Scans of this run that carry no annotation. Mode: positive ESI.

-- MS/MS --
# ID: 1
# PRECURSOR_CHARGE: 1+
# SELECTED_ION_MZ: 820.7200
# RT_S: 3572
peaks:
1. 184.001 [100]
2. 184.976 [32]
3. 186.003 [18]
4. 549.482 [7]
5. 640.736 [3]
6. 679.694 [4]
7. 761.617 [4]
8. 801.733 [5]
9. 802.736 [12]
10. 803.594 [3]

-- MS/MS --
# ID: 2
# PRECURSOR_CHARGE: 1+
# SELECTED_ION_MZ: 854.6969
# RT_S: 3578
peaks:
1. 183.993 [54]
2. 655.586 [4]
3. 692.717 [2]
4. 712.686 [2]
5. 713.652 [100]
6. 714.317 [3]
7. 794.634 [4]
8. 795.680 [5]
9. 796.618 [9]
10. 854.698 [5]

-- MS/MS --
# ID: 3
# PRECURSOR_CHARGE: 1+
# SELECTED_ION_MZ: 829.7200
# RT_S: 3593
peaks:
1. 184.014 [100]
2. 184.980 [4]
3. 630.555 [3]
4. 688.652 [25]
5. 771.512 [2]
6. 811.720 [20]

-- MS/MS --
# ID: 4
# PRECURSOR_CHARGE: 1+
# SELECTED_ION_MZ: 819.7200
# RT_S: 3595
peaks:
1. 183.997 [100]
2. 184.980 [23]
3. 185.998 [6]
4. 800.737 [6]
5. 801.722 [10]

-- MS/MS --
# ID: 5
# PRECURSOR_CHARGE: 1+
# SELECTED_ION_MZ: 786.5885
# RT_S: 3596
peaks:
1. 184.015 [82]
2. 339.260 [10]
3. 364.237 [6]
4. 367.314 [4]
5. 392.266 [100]
6. 395.347 [34]
7. 420.307 [17]
8. 448.330 [51]
9. 474.357 [11]
10. 768.646 [24]

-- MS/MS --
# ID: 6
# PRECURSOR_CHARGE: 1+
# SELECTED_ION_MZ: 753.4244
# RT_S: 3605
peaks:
1. 340.029 [12]
2. 361.295 [50]
3. 362.247 [29]
4. 364.234 [14]
5. 379.354 [72]
6. 392.295 [100]
7. 393.294 [96]
8. 612.642 [14]
9. 735.648 [43]
10. 736.429 [25]

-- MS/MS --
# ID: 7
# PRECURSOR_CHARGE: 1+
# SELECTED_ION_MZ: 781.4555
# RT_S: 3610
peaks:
1. 184.003 [4]
2. 339.965 [14]
3. 389.391 [40]
4. 392.281 [5]
5. 407.384 [100]
6. 656.644 [22]
7. 657.658 [15]
8. 721.489 [7]
9. 763.830 [8]
10. 764.453 [23]

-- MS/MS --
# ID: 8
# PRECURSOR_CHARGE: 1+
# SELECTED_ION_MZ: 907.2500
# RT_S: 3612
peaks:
1. 184.124 [11]
2. 281.012 [12]
3. 340.997 [22]
4. 341.975 [18]
5. 355.036 [52]
6. 356.030 [33]
7. 429.078 [100]
8. 430.065 [88]
9. 647.585 [20]
10. 890.136 [14]

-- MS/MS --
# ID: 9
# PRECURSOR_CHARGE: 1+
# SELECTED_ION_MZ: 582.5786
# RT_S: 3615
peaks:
1. 272.241 [3]
2. 298.261 [100]
3. 299.254 [12]
4. 311.246 [99]
5. 312.243 [12]
6. 316.334 [2]
7. 339.256 [2]
8. 564.425 [3]

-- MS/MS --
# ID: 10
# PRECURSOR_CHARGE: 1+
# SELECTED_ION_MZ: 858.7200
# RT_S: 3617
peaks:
1. 184.006 [100]
2. 184.971 [23]
3. 283.037 [18]
4. 577.589 [8]
5. 673.645 [11]
6. 716.733 [10]
7. 717.662 [69]
8. 799.575 [8]
9. 815.594 [20]
10. 840.675 [20]

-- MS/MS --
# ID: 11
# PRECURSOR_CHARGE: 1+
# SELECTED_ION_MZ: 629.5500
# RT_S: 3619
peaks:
1. 264.209 [5]
2. 267.200 [5]
3. 271.193 [9]
4. 280.263 [5]
5. 289.183 [7]
6. 341.257 [100]
7. 342.267 [43]
8. 343.259 [24]
9. 345.243 [25]
10. 611.455 [6]

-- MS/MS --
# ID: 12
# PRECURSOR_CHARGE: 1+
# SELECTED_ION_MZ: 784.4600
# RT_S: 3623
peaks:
1. 183.995 [74]
2. 342.001 [20]
3. 390.394 [44]
4. 407.398 [33]
5. 408.403 [100]
6. 409.415 [32]
7. 410.409 [33]
8. 724.570 [25]
9. 725.585 [45]
10. 767.457 [40]

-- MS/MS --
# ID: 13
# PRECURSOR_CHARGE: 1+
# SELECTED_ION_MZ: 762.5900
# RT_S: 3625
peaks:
1. 184.012 [100]
2. 184.997 [24]
3. 186.006 [9]
4. 378.361 [3]
5. 385.244 [2]
6. 577.526 [45]
7. 621.610 [10]
8. 744.578 [3]
9. 762.583 [4]

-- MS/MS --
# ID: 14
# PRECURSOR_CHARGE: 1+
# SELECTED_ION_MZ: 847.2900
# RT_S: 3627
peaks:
1. 206.989 [35]
2. 221.035 [97]
3. 222.042 [38]
4. 281.019 [33]
5. 295.059 [91]
6. 296.063 [52]
7. 369.097 [100]
8. 370.078 [84]
9. 662.629 [18]
10. 830.132 [52]

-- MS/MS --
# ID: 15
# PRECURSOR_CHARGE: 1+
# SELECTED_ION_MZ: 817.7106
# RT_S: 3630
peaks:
1. 184.025 [100]
2. 184.978 [14]
3. 633.624 [6]
4. 799.897 [3]
5. 800.743 [12]
6. 801.501 [2]

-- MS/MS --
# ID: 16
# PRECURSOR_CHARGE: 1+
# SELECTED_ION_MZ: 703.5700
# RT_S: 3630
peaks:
1. 184.010 [100]
2. 184.792 [2]
3. 340.269 [3]
4. 364.233 [10]
5. 365.216 [9]
6. 685.573 [16]

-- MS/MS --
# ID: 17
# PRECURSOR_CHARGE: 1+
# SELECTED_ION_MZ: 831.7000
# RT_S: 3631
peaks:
1. 184.004 [96]
2. 184.983 [13]
3. 669.694 [9]
4. 689.659 [5]
5. 690.662 [100]
6. 691.480 [2]
7. 705.491 [3]
8. 813.709 [4]

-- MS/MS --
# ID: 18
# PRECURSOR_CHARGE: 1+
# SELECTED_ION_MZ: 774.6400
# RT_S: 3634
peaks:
1. 184.010 [100]
2. 184.904 [5]
3. 385.245 [5]
4. 390.252 [11]
5. 589.629 [3]
6. 633.601 [18]
7. 731.529 [9]
8. 756.612 [3]

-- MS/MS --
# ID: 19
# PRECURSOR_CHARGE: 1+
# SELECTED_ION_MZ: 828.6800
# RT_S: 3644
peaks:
1. 184.021 [100]
2. 560.437 [3]
3. 628.590 [3]
4. 629.567 [26]
5. 643.598 [5]
6. 666.683 [57]
7. 687.636 [56]
8. 769.492 [8]
9. 770.565 [2]
10. 810.690 [8]

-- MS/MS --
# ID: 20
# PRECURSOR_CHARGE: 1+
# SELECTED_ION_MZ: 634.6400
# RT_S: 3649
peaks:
1. 264.272 [20]
2. 265.262 [20]
3. 266.278 [29]
4. 284.263 [6]
5. 368.395 [6]
6. 603.682 [5]
7. 604.681 [4]
8. 615.719 [36]
9. 616.657 [100]
10. 617.645 [2]

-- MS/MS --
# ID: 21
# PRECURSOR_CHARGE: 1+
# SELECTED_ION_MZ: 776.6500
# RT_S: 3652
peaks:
1. 183.992 [100]
2. 184.993 [5]
3. 385.234 [23]
4. 387.241 [5]
5. 390.225 [14]
6. 392.260 [62]
7. 577.512 [9]
8. 591.531 [34]
9. 635.688 [8]
10. 758.522 [11]

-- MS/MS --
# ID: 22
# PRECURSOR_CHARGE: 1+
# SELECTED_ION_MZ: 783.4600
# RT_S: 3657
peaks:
1. 184.008 [38]
2. 389.400 [11]
3. 391.368 [11]
4. 407.351 [28]
5. 408.407 [18]
6. 409.421 [26]
7. 600.596 [19]
8. 723.519 [67]
9. 724.511 [100]
10. 766.438 [13]

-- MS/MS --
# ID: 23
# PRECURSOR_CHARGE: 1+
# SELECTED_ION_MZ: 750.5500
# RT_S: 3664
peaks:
1. 184.074 [10]
2. 359.201 [8]
3. 361.258 [16]
4. 364.238 [100]
5. 365.214 [6]
6. 387.265 [47]
7. 390.227 [69]
8. 392.260 [31]
9. 609.525 [16]
10. 732.562 [34]

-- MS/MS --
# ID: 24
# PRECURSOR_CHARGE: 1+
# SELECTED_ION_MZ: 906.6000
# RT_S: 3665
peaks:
1. 183.989 [100]
2. 429.087 [6]
3. 620.499 [6]
4. 646.534 [15]
5. 723.701 [7]
6. 765.742 [55]
7. 770.613 [13]
8. 821.506 [8]
9. 847.802 [7]
10. 888.490 [12]

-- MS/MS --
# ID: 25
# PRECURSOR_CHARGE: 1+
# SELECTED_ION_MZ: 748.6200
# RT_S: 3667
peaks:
1. 184.015 [100]
2. 184.966 [9]
3. 364.245 [92]
4. 385.262 [31]
5. 390.315 [7]
6. 563.595 [4]
7. 606.592 [4]
8. 607.575 [27]
9. 705.609 [4]
10. 730.554 [16]

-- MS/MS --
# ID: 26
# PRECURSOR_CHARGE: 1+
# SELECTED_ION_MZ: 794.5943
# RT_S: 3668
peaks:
1. 183.979 [100]
2. 264.177 [10]
3. 523.471 [13]
4. 614.607 [18]
5. 648.614 [6]
6. 653.511 [94]
7. 670.690 [8]
8. 735.531 [26]
9. 738.543 [6]
10. 794.597 [9]

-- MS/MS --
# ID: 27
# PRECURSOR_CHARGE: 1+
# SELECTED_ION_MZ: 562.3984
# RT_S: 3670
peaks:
1. 238.164 [9]
2. 280.350 [14]
3. 478.525 [7]
4. 492.494 [8]
5. 503.052 [9]
6. 534.743 [10]
7. 544.497 [100]
8. 545.399 [77]
9. 551.476 [13]
10. 554.023 [17]

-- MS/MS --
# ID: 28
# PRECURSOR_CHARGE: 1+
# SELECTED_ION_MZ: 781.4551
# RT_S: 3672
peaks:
1. 339.940 [12]
2. 389.352 [39]
3. 392.268 [8]
4. 407.373 [100]
5. 656.646 [12]
6. 657.651 [11]
7. 721.455 [9]
8. 722.493 [9]
9. 763.803 [11]
10. 764.455 [24]

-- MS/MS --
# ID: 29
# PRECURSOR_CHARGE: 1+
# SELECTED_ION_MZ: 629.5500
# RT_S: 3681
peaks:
1. 203.118 [4]
2. 267.214 [6]
3. 271.205 [10]
4. 289.212 [6]
5. 341.273 [100]
6. 342.284 [44]
7. 343.282 [24]
8. 345.263 [28]
9. 555.532 [4]
10. 611.614 [4]

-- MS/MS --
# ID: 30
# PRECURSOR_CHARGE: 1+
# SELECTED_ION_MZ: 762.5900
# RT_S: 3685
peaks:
1. 183.998 [100]
2. 184.996 [27]
3. 186.005 [10]
4. 378.224 [3]
5. 577.524 [38]
6. 621.598 [15]
7. 762.580 [6]

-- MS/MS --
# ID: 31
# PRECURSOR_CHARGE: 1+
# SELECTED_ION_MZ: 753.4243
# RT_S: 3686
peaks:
1. 361.278 [50]
2. 362.238 [28]
3. 364.215 [15]
4. 379.339 [64]
5. 392.224 [100]
6. 393.275 [94]
7. 612.662 [14]
8. 697.561 [21]
9. 735.579 [38]
10. 736.360 [25]

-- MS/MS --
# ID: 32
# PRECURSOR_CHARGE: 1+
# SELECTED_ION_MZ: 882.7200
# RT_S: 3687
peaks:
1. 184.008 [100]
2. 185.009 [16]
3. 186.068 [6]
4. 283.021 [8]
5. 622.540 [21]
6. 623.564 [13]
7. 741.719 [29]
8. 795.557 [10]
9. 823.708 [11]
10. 826.538 [7]

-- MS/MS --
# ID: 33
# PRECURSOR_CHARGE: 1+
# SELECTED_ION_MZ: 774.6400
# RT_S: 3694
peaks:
1. 183.997 [100]
2. 184.963 [3]
3. 385.225 [5]
4. 390.247 [15]
5. 462.413 [2]
6. 589.512 [4]
7. 633.566 [20]
8. 731.512 [10]
9. 756.514 [5]
10. 757.549 [2]

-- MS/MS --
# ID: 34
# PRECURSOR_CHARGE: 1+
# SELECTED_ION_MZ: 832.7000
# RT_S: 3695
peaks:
1. 183.996 [100]
2. 184.975 [18]
3. 185.976 [3]
4. 355.047 [3]
5. 689.634 [4]
6. 690.645 [6]
7. 691.674 [48]
8. 773.507 [5]
9. 814.685 [3]

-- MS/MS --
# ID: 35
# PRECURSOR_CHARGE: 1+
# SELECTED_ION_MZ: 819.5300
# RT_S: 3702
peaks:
1. 184.000 [100]
2. 184.986 [18]
3. 321.919 [10]
4. 445.430 [37]
5. 463.431 [77]
6. 634.616 [13]
7. 678.657 [8]
8. 800.690 [11]
9. 801.869 [12]
10. 802.596 [11]

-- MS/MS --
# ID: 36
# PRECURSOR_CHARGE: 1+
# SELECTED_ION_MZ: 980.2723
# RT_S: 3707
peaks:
1. 221.041 [6]
2. 266.987 [6]
3. 280.973 [69]
4. 324.941 [6]
5. 340.970 [35]
6. 355.011 [45]
7. 415.029 [10]
8. 429.043 [100]
9. 503.080 [79]
10. 963.143 [14]

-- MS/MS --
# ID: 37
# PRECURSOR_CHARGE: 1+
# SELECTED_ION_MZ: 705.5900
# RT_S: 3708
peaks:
1. 184.019 [100]
2. 185.004 [4]
3. 579.373 [13]
4. 687.609 [13]

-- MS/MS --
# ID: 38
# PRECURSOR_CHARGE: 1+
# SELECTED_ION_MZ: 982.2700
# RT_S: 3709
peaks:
1. 280.977 [93]
2. 341.076 [49]
3. 355.070 [51]
4. 356.989 [37]
5. 429.072 [100]
6. 430.062 [56]
7. 431.068 [89]
8. 503.077 [51]
9. 504.042 [61]
10. 505.060 [87]

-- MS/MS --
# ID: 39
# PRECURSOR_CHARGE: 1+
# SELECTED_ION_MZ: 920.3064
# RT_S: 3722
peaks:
1. 206.978 [24]
2. 221.026 [73]
3. 265.036 [5]
4. 281.020 [30]
5. 295.045 [69]
6. 369.090 [100]
7. 443.174 [15]
8. 784.600 [15]
9. 861.629 [20]
10. 903.381 [28]

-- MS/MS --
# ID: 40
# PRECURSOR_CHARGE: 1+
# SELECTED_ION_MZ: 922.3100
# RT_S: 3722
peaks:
1. 206.962 [40]
2. 221.000 [100]
3. 281.063 [47]
4. 295.029 [79]
5. 296.020 [39]
6. 297.030 [46]
7. 369.101 [94]
8. 370.156 [51]
9. 371.053 [64]
10. 905.428 [33]

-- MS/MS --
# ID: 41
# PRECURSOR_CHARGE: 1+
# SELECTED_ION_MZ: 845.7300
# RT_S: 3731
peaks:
1. 183.991 [69]
2. 184.984 [15]
3. 185.991 [6]
4. 507.232 [7]
5. 660.629 [22]
6. 683.594 [7]
7. 703.704 [5]
8. 704.673 [100]
9. 787.659 [5]
10. 827.630 [28]

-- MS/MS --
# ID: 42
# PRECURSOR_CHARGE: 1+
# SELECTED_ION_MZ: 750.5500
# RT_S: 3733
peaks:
1. 184.006 [8]
2. 359.313 [10]
3. 361.246 [19]
4. 364.234 [100]
5. 365.222 [8]
6. 387.270 [45]
7. 390.262 [69]
8. 392.269 [32]
9. 609.508 [15]
10. 732.555 [36]

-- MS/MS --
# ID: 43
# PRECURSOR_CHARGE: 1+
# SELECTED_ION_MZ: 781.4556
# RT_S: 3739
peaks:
1. 389.345 [51]
2. 392.273 [21]
3. 393.285 [23]
4. 407.390 [100]
5. 640.556 [21]
6. 656.643 [20]
7. 721.521 [23]
8. 722.499 [35]
9. 763.658 [17]
10. 764.450 [33]

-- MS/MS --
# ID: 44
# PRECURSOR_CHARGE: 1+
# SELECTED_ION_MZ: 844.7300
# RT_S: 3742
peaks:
1. 184.016 [100]
2. 185.020 [12]
3. 506.283 [2]
4. 659.616 [14]
5. 682.797 [3]
6. 703.690 [55]
7. 785.599 [3]
8. 825.766 [10]
9. 826.741 [26]

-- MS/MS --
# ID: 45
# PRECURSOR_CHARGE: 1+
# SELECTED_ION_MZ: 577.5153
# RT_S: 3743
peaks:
1. 135.034 [9]
2. 137.079 [7]
3. 149.126 [7]
4. 237.142 [11]
5. 239.169 [52]
6. 247.184 [21]
7. 265.191 [100]
8. 321.230 [33]
9. 503.469 [21]
10. 559.507 [8]

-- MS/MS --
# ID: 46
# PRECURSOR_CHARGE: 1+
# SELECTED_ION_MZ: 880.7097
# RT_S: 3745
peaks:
1. 183.995 [100]
2. 286.940 [5]
3. 579.606 [5]
4. 607.576 [4]
5. 621.519 [11]
6. 739.744 [17]
7. 793.522 [5]
8. 820.693 [4]
9. 821.666 [17]
10. 863.724 [4]

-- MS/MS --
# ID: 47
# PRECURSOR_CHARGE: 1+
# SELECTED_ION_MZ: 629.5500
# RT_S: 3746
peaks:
1. 203.104 [3]
2. 267.205 [5]
3. 271.194 [10]
4. 289.195 [7]
5. 327.246 [4]
6. 341.279 [100]
7. 342.259 [42]
8. 343.267 [23]
9. 345.232 [25]
10. 611.539 [3]

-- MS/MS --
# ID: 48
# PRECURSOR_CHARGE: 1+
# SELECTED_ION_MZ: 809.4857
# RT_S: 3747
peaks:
1. 184.007 [10]
2. 339.945 [11]
3. 417.418 [43]
4. 435.431 [100]
5. 625.544 [2]
6. 749.537 [16]
7. 750.525 [9]
8. 791.820 [4]
9. 792.479 [15]

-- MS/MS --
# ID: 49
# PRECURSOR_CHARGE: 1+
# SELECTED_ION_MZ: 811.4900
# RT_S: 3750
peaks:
1. 184.010 [65]
2. 417.411 [40]
3. 419.440 [39]
4. 435.428 [93]
5. 436.461 [60]
6. 437.448 [100]
7. 630.637 [66]
8. 631.641 [38]
9. 751.559 [64]
10. 794.505 [40]

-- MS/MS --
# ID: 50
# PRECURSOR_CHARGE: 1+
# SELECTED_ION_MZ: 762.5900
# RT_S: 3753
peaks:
1. 184.018 [100]
2. 185.001 [26]
3. 186.019 [9]
4. 378.326 [3]
5. 577.522 [41]
6. 621.599 [12]
7. 744.631 [2]
8. 762.592 [5]

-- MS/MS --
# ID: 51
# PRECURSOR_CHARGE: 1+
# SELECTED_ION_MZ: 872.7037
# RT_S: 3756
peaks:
1. 183.982 [100]
2. 184.826 [3]
3. 283.024 [2]
4. 575.634 [4]
5. 687.626 [16]
6. 710.737 [11]
7. 771.598 [3]
8. 813.722 [4]
9. 854.753 [8]
10. 855.681 [6]

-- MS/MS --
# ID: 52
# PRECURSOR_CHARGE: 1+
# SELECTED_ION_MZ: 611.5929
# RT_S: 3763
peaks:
1. 244.193 [12]
2. 284.290 [14]
3. 307.356 [14]
4. 313.316 [12]
5. 355.074 [96]
6. 356.057 [100]
7. 357.063 [45]
8. 593.593 [80]
9. 594.431 [23]
10. 595.741 [16]

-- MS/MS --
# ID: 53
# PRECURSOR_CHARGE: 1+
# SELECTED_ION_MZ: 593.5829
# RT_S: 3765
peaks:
1. 155.106 [26]
2. 169.207 [26]
3. 183.134 [27]
4. 211.140 [31]
5. 281.214 [70]
6. 297.230 [38]
7. 309.322 [32]
8. 319.276 [50]
9. 337.243 [100]
10. 585.073 [73]

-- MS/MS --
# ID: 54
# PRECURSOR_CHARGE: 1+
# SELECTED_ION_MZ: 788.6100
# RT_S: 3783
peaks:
1. 184.011 [100]
2. 184.985 [7]
3. 364.305 [3]
4. 476.366 [11]
5. 603.549 [55]
6. 647.570 [8]
7. 729.488 [3]
8. 770.628 [4]

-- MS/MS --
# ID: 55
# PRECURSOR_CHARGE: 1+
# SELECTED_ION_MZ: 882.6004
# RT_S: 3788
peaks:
1. 184.013 [100]
2. 185.005 [10]
3. 282.956 [14]
4. 621.544 [9]
5. 622.576 [42]
6. 623.541 [7]
7. 741.780 [20]
8. 795.467 [15]
9. 823.672 [7]
10. 864.275 [12]

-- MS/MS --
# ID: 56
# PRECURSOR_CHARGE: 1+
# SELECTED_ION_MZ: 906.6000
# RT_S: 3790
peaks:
1. 184.060 [100]
2. 594.552 [9]
3. 605.591 [10]
4. 633.538 [8]
5. 646.613 [21]
6. 723.762 [8]
7. 770.667 [14]
8. 821.674 [10]
9. 847.646 [29]
10. 889.839 [13]

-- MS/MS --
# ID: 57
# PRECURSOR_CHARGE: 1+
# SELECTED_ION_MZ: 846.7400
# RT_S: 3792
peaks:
1. 183.993 [100]
2. 184.969 [14]
3. 575.493 [9]
4. 661.631 [40]
5. 705.687 [7]
6. 731.499 [4]
7. 787.584 [5]
8. 827.779 [4]
9. 828.736 [17]
10. 829.725 [5]

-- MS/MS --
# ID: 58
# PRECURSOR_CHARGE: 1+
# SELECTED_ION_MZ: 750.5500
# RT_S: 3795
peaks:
1. 184.063 [7]
2. 359.251 [8]
3. 361.216 [18]
4. 364.224 [100]
5. 365.226 [9]
6. 387.258 [44]
7. 390.257 [68]
8. 392.251 [24]
9. 609.504 [15]
10. 732.550 [29]

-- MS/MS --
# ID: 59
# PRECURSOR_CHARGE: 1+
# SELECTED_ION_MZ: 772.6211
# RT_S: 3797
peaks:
1. 184.004 [100]
2. 184.855 [4]
3. 504.331 [3]
4. 508.382 [3]
5. 631.572 [25]
6. 713.538 [3]
7. 729.515 [12]
8. 730.533 [4]
9. 754.617 [4]
10. 755.614 [3]

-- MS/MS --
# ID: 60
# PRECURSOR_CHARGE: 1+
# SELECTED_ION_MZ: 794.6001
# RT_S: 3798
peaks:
1. 184.007 [93]
2. 521.427 [9]
3. 523.517 [23]
4. 549.583 [8]
5. 614.738 [10]
6. 648.646 [6]
7. 653.561 [100]
8. 670.786 [6]
9. 735.551 [33]
10. 738.713 [6]

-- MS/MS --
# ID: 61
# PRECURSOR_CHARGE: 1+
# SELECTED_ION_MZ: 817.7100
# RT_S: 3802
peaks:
1. 183.996 [100]
2. 184.966 [6]
3. 546.506 [3]
4. 632.630 [12]
5. 676.650 [17]
6. 758.504 [6]
7. 759.504 [6]
8. 799.700 [15]
9. 800.677 [9]
10. 801.532 [5]

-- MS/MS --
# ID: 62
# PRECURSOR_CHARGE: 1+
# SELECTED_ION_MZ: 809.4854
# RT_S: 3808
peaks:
1. 184.006 [38]
2. 339.936 [12]
3. 417.421 [45]
4. 435.418 [100]
5. 684.687 [11]
6. 685.746 [9]
7. 749.518 [50]
8. 750.527 [35]
9. 791.733 [8]
10. 792.499 [20]

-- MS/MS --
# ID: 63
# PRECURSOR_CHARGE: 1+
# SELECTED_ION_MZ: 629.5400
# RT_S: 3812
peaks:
1. 267.250 [6]
2. 271.218 [10]
3. 289.202 [6]
4. 341.286 [100]
5. 342.283 [43]
6. 343.277 [24]
7. 345.274 [26]
8. 555.566 [3]
9. 611.443 [4]
10. 612.533 [3]

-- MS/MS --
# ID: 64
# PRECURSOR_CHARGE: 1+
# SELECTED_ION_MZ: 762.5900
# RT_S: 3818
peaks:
1. 184.016 [100]
2. 185.002 [24]
3. 186.002 [10]
4. 378.189 [4]
5. 577.526 [38]
6. 621.586 [5]

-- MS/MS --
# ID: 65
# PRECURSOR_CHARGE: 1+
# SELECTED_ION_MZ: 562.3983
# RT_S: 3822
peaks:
1. 279.263 [14]
2. 280.307 [19]
3. 312.233 [8]
4. 390.667 [7]
5. 475.356 [8]
6. 526.716 [11]
7. 544.468 [100]
8. 545.502 [59]
9. 553.205 [15]
10. 554.075 [19]

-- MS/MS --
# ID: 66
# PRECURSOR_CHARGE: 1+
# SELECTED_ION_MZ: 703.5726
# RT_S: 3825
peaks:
1. 184.033 [100]
2. 339.295 [2]
3. 340.276 [3]
4. 364.236 [11]
5. 365.228 [10]
6. 685.566 [16]

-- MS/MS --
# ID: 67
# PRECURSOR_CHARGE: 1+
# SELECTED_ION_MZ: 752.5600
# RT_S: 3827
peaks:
1. 361.251 [28]
2. 364.221 [14]
3. 389.268 [7]
4. 390.236 [3]
5. 392.259 [100]
6. 453.379 [3]
7. 481.440 [4]
8. 495.444 [3]
9. 611.564 [9]
10. 734.577 [20]

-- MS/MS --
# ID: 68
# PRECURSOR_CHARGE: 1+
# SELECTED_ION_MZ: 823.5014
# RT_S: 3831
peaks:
1. 184.028 [100]
2. 431.482 [47]
3. 449.458 [95]
4. 549.516 [29]
5. 550.530 [39]
6. 551.492 [35]
7. 552.550 [42]
8. 764.674 [26]
9. 805.597 [34]
10. 806.505 [37]

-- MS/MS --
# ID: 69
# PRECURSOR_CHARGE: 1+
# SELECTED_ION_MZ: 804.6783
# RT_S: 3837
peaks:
1. 183.990 [100]
2. 533.464 [12]
3. 547.500 [7]
4. 549.478 [8]
5. 605.555 [47]
6. 619.550 [8]
7. 663.617 [6]
8. 745.463 [10]
9. 786.604 [6]
10. 787.641 [6]

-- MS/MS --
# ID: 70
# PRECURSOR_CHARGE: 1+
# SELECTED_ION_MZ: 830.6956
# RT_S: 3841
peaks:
1. 184.006 [100]
2. 559.518 [4]
3. 575.533 [5]
4. 645.570 [2]
5. 668.684 [11]
6. 689.659 [68]
7. 771.498 [6]
8. 812.876 [3]
9. 813.729 [4]
10. 830.694 [3]

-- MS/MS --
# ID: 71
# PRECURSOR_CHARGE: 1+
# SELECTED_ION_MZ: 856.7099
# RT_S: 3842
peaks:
1. 184.000 [100]
2. 537.473 [4]
3. 580.572 [5]
4. 581.691 [7]
5. 597.489 [4]
6. 715.756 [9]
7. 769.538 [9]
8. 797.650 [9]
9. 838.668 [5]
10. 839.780 [7]

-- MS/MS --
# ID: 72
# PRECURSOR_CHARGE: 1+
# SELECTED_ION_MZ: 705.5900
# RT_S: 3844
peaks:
1. 184.006 [100]
2. 185.063 [4]
3. 579.376 [12]
4. 687.634 [13]

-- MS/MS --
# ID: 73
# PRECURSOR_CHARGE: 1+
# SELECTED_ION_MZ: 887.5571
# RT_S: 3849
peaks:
1. 95.085 [2]
2. 184.072 [32]
3. 185.077 [4]
4. 203.051 [2]
5. 265.007 [4]
6. 283.017 [100]
7. 341.301 [3]
8. 605.546 [14]
9. 627.533 [3]

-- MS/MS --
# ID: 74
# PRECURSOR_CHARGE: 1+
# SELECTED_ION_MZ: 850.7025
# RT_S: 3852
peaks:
1. 95.085 [5]
2. 102.127 [3]
3. 109.100 [4]
4. 123.116 [3]
5. 184.072 [100]
6. 185.076 [3]
7. 222.014 [3]
8. 551.499 [10]
9. 577.515 [19]
10. 579.533 [3]

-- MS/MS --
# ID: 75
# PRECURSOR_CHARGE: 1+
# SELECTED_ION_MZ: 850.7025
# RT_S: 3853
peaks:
1. 183.960 [14]
2. 551.490 [64]
3. 577.512 [100]
4. 579.539 [19]
5. 651.504 [34]
6. 709.615 [30]
7. 791.578 [17]
8. 815.630 [22]
9. 833.659 [65]
10. 850.705 [48]

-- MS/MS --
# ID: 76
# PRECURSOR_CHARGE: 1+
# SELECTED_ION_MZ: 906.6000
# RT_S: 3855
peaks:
1. 184.008 [51]
2. 561.560 [8]
3. 605.558 [10]
4. 607.638 [21]
5. 633.618 [9]
6. 646.444 [18]
7. 770.670 [8]
8. 819.702 [9]
9. 847.683 [100]
10. 889.786 [24]

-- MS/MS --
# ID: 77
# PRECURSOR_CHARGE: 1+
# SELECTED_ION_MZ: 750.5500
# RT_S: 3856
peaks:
1. 359.240 [9]
2. 361.266 [18]
3. 364.236 [100]
4. 365.218 [8]
5. 387.280 [49]
6. 390.246 [75]
7. 392.279 [32]
8. 609.560 [16]
9. 626.603 [6]
10. 732.538 [34]

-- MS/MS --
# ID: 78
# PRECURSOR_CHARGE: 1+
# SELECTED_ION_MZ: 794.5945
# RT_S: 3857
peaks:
1. 184.007 [63]
2. 495.432 [26]
3. 521.459 [44]
4. 522.444 [22]
5. 523.477 [100]
6. 535.495 [19]
7. 549.496 [41]
8. 653.535 [70]
9. 735.524 [25]
10. 777.681 [21]

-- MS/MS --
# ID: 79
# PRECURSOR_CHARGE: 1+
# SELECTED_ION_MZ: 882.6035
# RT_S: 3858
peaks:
1. 184.004 [100]
2. 507.579 [10]
3. 508.508 [37]
4. 536.473 [12]
5. 537.587 [14]
6. 622.484 [48]
7. 823.609 [18]
8. 864.041 [11]
9. 864.929 [22]
10. 865.690 [47]

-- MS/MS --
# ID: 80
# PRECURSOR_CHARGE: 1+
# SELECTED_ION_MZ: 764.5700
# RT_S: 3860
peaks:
1. 183.998 [29]
2. 378.301 [19]
3. 387.316 [10]
4. 493.482 [11]
5. 521.450 [8]
6. 579.512 [24]
7. 605.661 [10]
8. 623.516 [100]
9. 705.451 [9]
10. 746.765 [12]

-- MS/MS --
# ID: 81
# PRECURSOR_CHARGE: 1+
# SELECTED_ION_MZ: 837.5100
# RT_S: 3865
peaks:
1. 183.986 [5]
2. 339.943 [10]
3. 445.431 [56]
4. 463.449 [100]
5. 651.535 [4]
6. 652.529 [24]
7. 777.594 [4]
8. 778.605 [16]
9. 820.349 [13]

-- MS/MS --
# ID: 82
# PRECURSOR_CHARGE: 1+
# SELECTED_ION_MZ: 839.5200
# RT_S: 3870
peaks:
1. 445.457 [45]
2. 446.456 [31]
3. 447.471 [49]
4. 463.468 [82]
5. 464.482 [62]
6. 465.482 [100]
7. 654.567 [92]
8. 658.640 [30]
9. 779.634 [37]
10. 780.648 [55]

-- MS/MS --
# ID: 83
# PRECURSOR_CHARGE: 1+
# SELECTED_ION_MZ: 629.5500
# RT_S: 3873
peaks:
1. 163.086 [3]
2. 267.204 [5]
3. 271.191 [10]
4. 289.190 [7]
5. 341.275 [100]
6. 342.259 [42]
7. 343.277 [25]
8. 345.258 [27]
9. 611.565 [4]
10. 612.496 [3]

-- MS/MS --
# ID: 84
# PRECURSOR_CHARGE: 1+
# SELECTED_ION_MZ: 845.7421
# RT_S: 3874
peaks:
1. 183.985 [100]
2. 507.273 [5]
3. 547.477 [6]
4. 548.465 [9]
5. 573.535 [8]
6. 574.491 [18]
7. 576.562 [6]
8. 660.580 [14]
9. 827.668 [20]
10. 828.693 [17]

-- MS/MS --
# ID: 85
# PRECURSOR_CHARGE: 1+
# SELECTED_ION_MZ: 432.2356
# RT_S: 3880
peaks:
1. 211.032 [3]
2. 318.849 [3]
3. 320.928 [16]
4. 322.976 [9]
5. 341.983 [2]
6. 344.017 [5]
7. 345.248 [2]
8. 413.491 [4]
9. 414.351 [14]
10. 415.229 [100]

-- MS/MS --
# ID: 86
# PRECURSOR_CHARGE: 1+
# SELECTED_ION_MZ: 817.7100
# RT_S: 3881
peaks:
1. 184.002 [100]
2. 184.908 [7]
3. 550.450 [4]
4. 632.573 [13]
5. 676.634 [6]
6. 758.545 [6]
7. 759.624 [5]
8. 799.667 [15]
9. 800.669 [6]
10. 801.502 [8]

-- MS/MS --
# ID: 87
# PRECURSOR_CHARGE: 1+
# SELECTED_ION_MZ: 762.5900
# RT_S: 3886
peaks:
1. 184.007 [100]
2. 184.989 [25]
3. 186.003 [10]
4. 378.257 [3]
5. 577.527 [42]
6. 621.569 [4]
7. 744.590 [2]
8. 762.594 [4]

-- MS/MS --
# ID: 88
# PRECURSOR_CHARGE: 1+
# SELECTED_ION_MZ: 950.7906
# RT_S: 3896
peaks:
1. 605.427 [39]
2. 621.601 [20]
3. 631.614 [36]
4. 677.786 [31]
5. 691.597 [21]
6. 767.758 [18]
7. 814.649 [22]
8. 865.727 [62]
9. 932.758 [22]
10. 933.893 [100]

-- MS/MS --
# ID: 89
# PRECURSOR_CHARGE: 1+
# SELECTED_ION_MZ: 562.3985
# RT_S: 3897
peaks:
1. 227.210 [6]
2. 237.251 [6]
3. 255.236 [13]
4. 266.217 [6]
5. 279.338 [14]
6. 280.287 [7]
7. 502.418 [7]
8. 516.405 [8]
9. 544.461 [100]
10. 545.376 [29]

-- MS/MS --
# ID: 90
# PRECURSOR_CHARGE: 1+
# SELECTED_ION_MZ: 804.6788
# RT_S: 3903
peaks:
1. 183.975 [100]
2. 420.238 [8]
3. 533.427 [4]
4. 605.535 [68]
5. 619.635 [11]
6. 621.480 [4]
7. 663.557 [7]
8. 745.456 [15]
9. 786.620 [8]
10. 787.630 [5]

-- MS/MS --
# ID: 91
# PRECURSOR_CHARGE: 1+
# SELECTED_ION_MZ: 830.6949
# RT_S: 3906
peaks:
1. 184.011 [100]
2. 509.522 [7]
3. 645.705 [3]
4. 668.664 [12]
5. 689.650 [72]
6. 705.576 [4]
7. 771.493 [14]
8. 772.535 [4]
9. 812.817 [3]
10. 813.703 [8]

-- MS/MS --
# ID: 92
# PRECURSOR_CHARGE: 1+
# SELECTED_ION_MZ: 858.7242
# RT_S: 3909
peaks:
1. 184.004 [100]
2. 184.983 [6]
3. 282.972 [22]
4. 577.586 [8]
5. 599.509 [10]
6. 673.554 [10]
7. 696.797 [13]
8. 717.695 [34]
9. 799.515 [7]
10. 841.813 [17]

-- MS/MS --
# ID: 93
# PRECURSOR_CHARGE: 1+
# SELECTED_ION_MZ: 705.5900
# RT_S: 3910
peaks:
1. 184.014 [100]
2. 185.025 [4]
3. 579.350 [11]
4. 687.607 [11]

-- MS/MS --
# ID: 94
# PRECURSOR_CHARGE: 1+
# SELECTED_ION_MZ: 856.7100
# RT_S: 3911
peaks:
1. 184.019 [100]
2. 509.479 [18]
3. 535.499 [44]
4. 597.536 [15]
5. 611.517 [14]
6. 715.715 [10]
7. 769.504 [14]
8. 797.633 [11]
9. 838.594 [9]
10. 839.719 [61]

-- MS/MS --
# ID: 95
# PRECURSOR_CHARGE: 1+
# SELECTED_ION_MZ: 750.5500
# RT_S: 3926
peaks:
1. 359.242 [10]
2. 361.256 [17]
3. 364.225 [100]
4. 365.276 [8]
5. 387.275 [44]
6. 390.255 [71]
7. 392.271 [25]
8. 609.619 [15]
9. 707.616 [5]
10. 732.569 [30]

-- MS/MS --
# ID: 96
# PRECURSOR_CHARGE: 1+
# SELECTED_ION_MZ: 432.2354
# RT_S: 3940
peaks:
1. 210.956 [3]
2. 318.998 [4]
3. 320.346 [4]
4. 320.980 [21]
5. 321.926 [6]
6. 322.874 [11]
7. 344.054 [5]
8. 361.328 [3]
9. 414.280 [11]
10. 415.242 [100]

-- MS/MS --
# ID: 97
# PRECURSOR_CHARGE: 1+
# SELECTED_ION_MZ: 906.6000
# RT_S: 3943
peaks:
1. 283.096 [15]
2. 578.470 [14]
3. 606.542 [16]
4. 623.551 [14]
5. 624.512 [24]
6. 646.466 [27]
7. 652.622 [14]
8. 770.635 [14]
9. 847.674 [100]
10. 888.710 [23]

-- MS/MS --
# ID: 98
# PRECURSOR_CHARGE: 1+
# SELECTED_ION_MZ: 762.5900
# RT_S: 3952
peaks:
1. 183.998 [100]
2. 184.988 [19]
3. 185.992 [7]
4. 378.233 [3]
5. 577.532 [36]
6. 621.578 [5]
7. 727.498 [3]
8. 744.547 [4]
9. 745.450 [5]
10. 762.597 [2]

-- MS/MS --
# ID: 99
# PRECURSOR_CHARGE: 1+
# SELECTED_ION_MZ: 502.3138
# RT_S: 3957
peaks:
1. 264.288 [16]
2. 361.245 [25]
3. 415.253 [23]
4. 445.431 [3]
5. 459.519 [2]
6. 466.334 [2]
7. 483.709 [5]
8. 484.351 [9]
9. 485.348 [100]

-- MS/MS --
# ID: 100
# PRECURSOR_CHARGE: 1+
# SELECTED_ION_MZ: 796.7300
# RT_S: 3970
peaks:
1. 496.475 [52]
2. 497.451 [46]
3. 522.500 [46]
4. 523.488 [71]
5. 524.498 [41]
6. 525.508 [45]
7. 550.522 [73]
8. 551.515 [100]
9. 579.556 [30]
10. 779.719 [24]

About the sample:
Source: Homo sapiens
Acquired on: LTQ Orbitrap Velos
Preparation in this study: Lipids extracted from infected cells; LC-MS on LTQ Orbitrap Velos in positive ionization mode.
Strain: 2B4
Material: cells
Time: 48 h post-infection
Dose: MOI 5
Method: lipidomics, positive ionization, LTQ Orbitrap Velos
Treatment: mock infection
Study: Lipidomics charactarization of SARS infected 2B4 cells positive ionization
